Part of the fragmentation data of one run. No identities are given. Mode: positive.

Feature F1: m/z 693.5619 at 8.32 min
|| mass/charge || relative abundance % ||
|| 337.2703 || 100 ||
|| 338.2742 || 20 ||
|| 339.2778 || 2 ||
|| 379.2804 || 66 ||
|| 380.2846 || 14 ||
|| 381.2905 || 2 ||

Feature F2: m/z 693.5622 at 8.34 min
|| mass/charge || relative abundance % ||
|| 337.2697 || 100 ||
|| 338.2742 || 18 ||
|| 339.2750 || 3 ||
|| 379.2804 || 62 ||
|| 380.2852 || 14 ||
|| 381.2856 || 2 ||

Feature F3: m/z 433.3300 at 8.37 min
|| mass/charge || relative abundance % ||
|| 109.1001 || 10 ||
|| 121.1043 || 7 ||
|| 137.0605 || 68 ||
|| 138.0632 || 9 ||
|| 149.0936 || 17 ||
|| 163.0717 || 14 ||
|| 177.0902 || 100 ||
|| 178.0963 || 17 ||
|| 191.1039 || 32 ||
|| 433.3352 || 8 ||

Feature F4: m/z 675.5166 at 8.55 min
|| mass/charge || relative abundance % ||
|| 135.0562 || 6 ||
|| 149.1014 || 5 ||
|| 250.1661 || 6 ||
|| 335.2538 || 100 ||
|| 336.2570 || 19 ||
|| 337.2793 || 11 ||
|| 348.2178 || 6 ||
|| 363.2498 || 70 ||
|| 364.2538 || 19 ||
|| 673.4376 || 12 ||

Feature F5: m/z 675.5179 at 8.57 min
|| mass/charge || relative abundance % ||
|| 93.0720 || 9 ||
|| 119.0851 || 8 ||
|| 125.0951 || 8 ||
|| 147.0769 || 7 ||
|| 335.2578 || 100 ||
|| 336.2623 || 27 ||
|| 337.2572 || 8 ||
|| 363.2478 || 34 ||
|| 363.2980 || 19 ||
|| 364.2703 || 10 ||

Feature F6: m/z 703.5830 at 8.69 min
|| mass/charge || relative abundance % ||
|| 363.2863 || 100 ||
|| 364.2883 || 20 ||
|| 365.3006 || 43 ||
|| 366.3052 || 7 ||

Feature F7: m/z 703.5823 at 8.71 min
|| mass/charge || relative abundance % ||
|| 184.0715 || 3 ||
|| 363.2134 || 2 ||
|| 363.2851 || 100 ||
|| 364.2882 || 21 ||
|| 365.3009 || 49 ||
|| 366.3098 || 10 ||

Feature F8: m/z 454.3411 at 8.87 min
|| mass/charge || relative abundance % ||
|| 133.1003 || 8 ||
|| 151.0753 || 16 ||
|| 152.0746 || 11 ||
|| 172.0480 || 22 ||
|| 181.1057 || 6 ||
|| 184.1216 || 6 ||
|| 192.1188 || 8 ||
|| 202.0960 || 8 ||
|| 305.2853 || 15 ||
|| 454.3419 || 100 ||

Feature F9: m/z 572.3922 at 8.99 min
|| mass/charge || relative abundance % ||
|| 121.0982 || 10 ||
|| 123.1153 || 11 ||
|| 137.0972 || 10 ||
|| 177.0434 || 9 ||
|| 187.0700 || 8 ||
|| 189.0928 || 12 ||
|| 197.0803 || 100 ||
|| 198.0822 || 10 ||
|| 231.0955 || 8 ||
|| 277.2145 || 9 ||

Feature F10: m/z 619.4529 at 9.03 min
|| mass/charge || relative abundance % ||
|| 269.9392 || 22 ||
|| 349.2394 || 46 ||
|| 393.9661 || 33 ||
|| 413.9832 || 21 ||
|| 455.9934 || 22 ||
|| 477.9901 || 38 ||
|| 540.0031 || 100 ||
|| 558.0193 || 27 ||
|| 617.4819 || 33 ||
|| 619.4556 || 81 ||

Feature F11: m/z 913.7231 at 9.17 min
|| mass/charge || relative abundance % ||
|| 89.0609 || 3 ||
|| 165.0883 || 10 ||
|| 350.1475 || 3 ||
|| 405.2487 || 3 ||
|| 429.3190 || 6 ||
|| 430.3860 || 4 ||
|| 468.3562 || 100 ||
|| 469.3618 || 38 ||
|| 470.3670 || 16 ||
|| 471.3777 || 5 ||

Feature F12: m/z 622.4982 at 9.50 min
|| mass/charge || relative abundance % ||
|| 123.0940 || 18 ||
|| 203.1102 || 21 ||
|| 309.9651 || 18 ||
|| 333.9518 || 21 ||
|| 351.9569 || 28 ||
|| 416.9679 || 18 ||
|| 475.9980 || 29 ||
|| 477.9841 || 61 ||
|| 540.0033 || 100 ||
|| 558.0139 || 63 ||

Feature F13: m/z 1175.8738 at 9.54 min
|| mass/charge || relative abundance % ||
|| 104.1068 || 4 ||
|| 279.2350 || 5 ||
|| 397.3387 || 10 ||
|| 397.3808 || 37 ||
|| 398.3821 || 35 ||
|| 594.4797 || 7 ||
|| 599.3521 || 5 ||
|| 599.4273 || 100 ||
|| 600.4292 || 42 ||
|| 601.4250 || 7 ||

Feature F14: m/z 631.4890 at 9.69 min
|| mass/charge || relative abundance % ||
|| 149.1344 || 6 ||
|| 155.0112 || 5 ||
|| 175.1501 || 6 ||
|| 281.2372 || 5 ||
|| 299.0587 || 7 ||
|| 321.2410 || 32 ||
|| 322.2437 || 8 ||
|| 333.2390 || 100 ||
|| 334.2400 || 16 ||
|| 631.4803 || 14 ||

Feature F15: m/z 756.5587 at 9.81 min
|| mass/charge || relative abundance % ||
|| 83.0866 || 4 ||
|| 177.1082 || 6 ||
|| 184.0704 || 16 ||
|| 187.1141 || 4 ||
|| 261.2254 || 4 ||
|| 279.2286 || 3 ||
|| 315.2373 || 4 ||
|| 427.3153 || 4 ||
|| 493.1676 || 4 ||
|| 756.5588 || 100 ||

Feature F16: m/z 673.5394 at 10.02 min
|| mass/charge || relative abundance % ||
|| 147.1157 || 12 ||
|| 161.1373 || 8 ||
|| 215.1824 || 10 ||
|| 221.1510 || 9 ||
|| 245.2280 || 10 ||
|| 263.2337 || 9 ||
|| 275.2006 || 10 ||
|| 339.2717 || 14 ||
|| 357.2779 || 100 ||
|| 358.2805 || 24 ||

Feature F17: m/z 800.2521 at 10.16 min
|| mass/charge || relative abundance % ||
|| 99.0800 || 17 ||
|| 115.0750 || 21 ||
|| 117.0911 || 78 ||
|| 157.1215 || 55 ||
|| 175.1327 || 100 ||
|| 215.1636 || 17 ||
|| 233.1744 || 89 ||
|| 291.2161 || 37 ||
|| 349.2564 || 21 ||
|| 737.5068 || 16 ||

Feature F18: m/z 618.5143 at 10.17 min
|| mass/charge || relative abundance % ||
|| 140.1148 || 33 ||
|| 255.2067 || 37 ||
|| 291.2362 || 39 ||
|| 329.9455 || 33 ||
|| 349.2783 || 31 ||
|| 455.9823 || 61 ||
|| 475.9883 || 32 ||
|| 477.9977 || 62 ||
|| 540.0018 || 100 ||
|| 558.0228 || 63 ||

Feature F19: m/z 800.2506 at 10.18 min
|| mass/charge || relative abundance % ||
|| 117.0912 || 87 ||
|| 157.1194 || 37 ||
|| 175.1309 || 100 ||
|| 215.1640 || 14 ||
|| 233.1748 || 71 ||
|| 234.1729 || 14 ||
|| 273.1944 || 13 ||
|| 291.2153 || 24 ||
|| 389.2492 || 21 ||
|| 505.3257 || 16 ||

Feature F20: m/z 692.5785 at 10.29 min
|| mass/charge || relative abundance % ||
|| 135.1140 || 7 ||
|| 175.1433 || 7 ||
|| 247.1718 || 10 ||
|| 283.2668 || 8 ||
|| 303.2160 || 8 ||
|| 355.2670 || 18 ||
|| 357.2761 || 100 ||
|| 358.2807 || 40 ||
|| 359.2846 || 10 ||
|| 375.2859 || 7 ||

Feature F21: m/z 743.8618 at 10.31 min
|| mass/charge || relative abundance % ||
|| 115.0746 || 36 ||
|| 117.0910 || 58 ||
|| 157.1208 || 46 ||
|| 175.1321 || 82 ||
|| 233.1730 || 100 ||
|| 291.2152 || 28 ||
|| 389.2481 || 24 ||
|| 447.2909 || 38 ||
|| 505.3369 || 27 ||
|| 563.3723 || 32 ||

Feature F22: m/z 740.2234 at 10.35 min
|| mass/charge || relative abundance % ||
|| 115.0743 || 23 ||
|| 117.0907 || 81 ||
|| 157.1217 || 44 ||
|| 175.1324 || 91 ||
|| 186.1228 || 18 ||
|| 233.1740 || 74 ||
|| 291.2172 || 40 ||
|| 389.2479 || 16 ||
|| 505.3345 || 16 ||
|| 738.5446 || 100 ||

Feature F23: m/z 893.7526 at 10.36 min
|| mass/charge || relative abundance % ||
|| 111.1217 || 8 ||
|| 115.0802 || 11 ||
|| 117.0898 || 8 ||
|| 165.0898 || 24 ||
|| 175.1355 || 15 ||
|| 233.1788 || 12 ||
|| 429.3719 || 100 ||
|| 430.3680 || 29 ||
|| 431.3843 || 9 ||
|| 469.3650 || 6 ||

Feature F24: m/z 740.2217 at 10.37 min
|| mass/charge || relative abundance % ||
|| 115.0751 || 25 ||
|| 117.0909 || 71 ||
|| 157.1233 || 45 ||
|| 175.1326 || 77 ||
|| 215.1626 || 16 ||
|| 233.1733 || 75 ||
|| 291.2151 || 41 ||
|| 407.2960 || 17 ||
|| 505.3397 || 28 ||
|| 738.5460 || 100 ||

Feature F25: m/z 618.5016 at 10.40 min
|| mass/charge || relative abundance % ||
|| 95.0855 || 87 ||
|| 161.1285 || 61 ||
|| 291.2348 || 74 ||
|| 308.9969 || 56 ||
|| 455.9938 || 100 ||
|| 475.9853 || 56 ||
|| 540.0035 || 99 ||
|| 558.0186 || 74 ||
|| 560.5294 || 52 ||
|| 616.4742 || 57 ||

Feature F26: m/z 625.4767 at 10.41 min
|| mass/charge || relative abundance % ||
|| 219.1357 || 8 ||
|| 266.2404 || 9 ||
|| 299.0648 || 11 ||
|| 355.0757 || 11 ||
|| 393.9887 || 7 ||
|| 540.0027 || 18 ||
|| 621.9331 || 12 ||
|| 622.0288 || 100 ||
|| 623.0257 || 25 ||
|| 625.4770 || 23 ||

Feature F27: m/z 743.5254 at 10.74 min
|| mass/charge || relative abundance % ||
|| 117.0911 || 100 ||
|| 157.1242 || 65 ||
|| 175.1323 || 84 ||
|| 186.1230 || 57 ||
|| 233.1738 || 56 ||
|| 389.2528 || 34 ||
|| 447.2949 || 39 ||
|| 621.4197 || 35 ||
|| 740.5635 || 39 ||
|| 741.5624 || 32 ||

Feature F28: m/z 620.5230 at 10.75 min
|| mass/charge || relative abundance % ||
|| 97.0994 || 41 ||
|| 145.0973 || 61 ||
|| 289.9396 || 45 ||
|| 351.9758 || 46 ||
|| 393.9777 || 42 ||
|| 455.9918 || 63 ||
|| 458.3829 || 44 ||
|| 540.0002 || 100 ||
|| 541.0472 || 61 ||
|| 558.0139 || 65 ||

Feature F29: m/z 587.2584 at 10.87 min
|| mass/charge || relative abundance % ||
|| 104.9912 || 51 ||
|| 140.0656 || 5 ||
|| 219.1748 || 8 ||
|| 220.1774 || 13 ||
|| 356.2169 || 11 ||
|| 411.3165 || 6 ||
|| 471.2733 || 6 ||
|| 471.3402 || 100 ||
|| 472.3406 || 27 ||
|| 584.4185 || 5 ||

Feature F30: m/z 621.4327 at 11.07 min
|| mass/charge || relative abundance % ||
|| 196.8694 || 85 ||
|| 203.0205 || 79 ||
|| 291.2154 || 79 ||
|| 350.3041 || 84 ||
|| 362.1688 || 92 ||
|| 505.3466 || 92 ||
|| 562.0219 || 100 ||
|| 619.4113 || 82 ||

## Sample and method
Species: Mus musculus
MS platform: maXis
Preparation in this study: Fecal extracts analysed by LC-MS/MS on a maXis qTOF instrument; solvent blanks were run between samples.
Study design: Mouse fecal samples were collected longitudinally before and after antibiotic treatment, with mice gavaged with different bile acids. The design follows each mouse over time: pre-antibiotic, during treatment, and recovery.
Sample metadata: treatment: antibiotics (ampicillin, vancomycin, neomycin, metronidazole) and bile acid gavage; material: feces; method: maXis qTOF, LC-MS/MS; time: before antibiotics
Study: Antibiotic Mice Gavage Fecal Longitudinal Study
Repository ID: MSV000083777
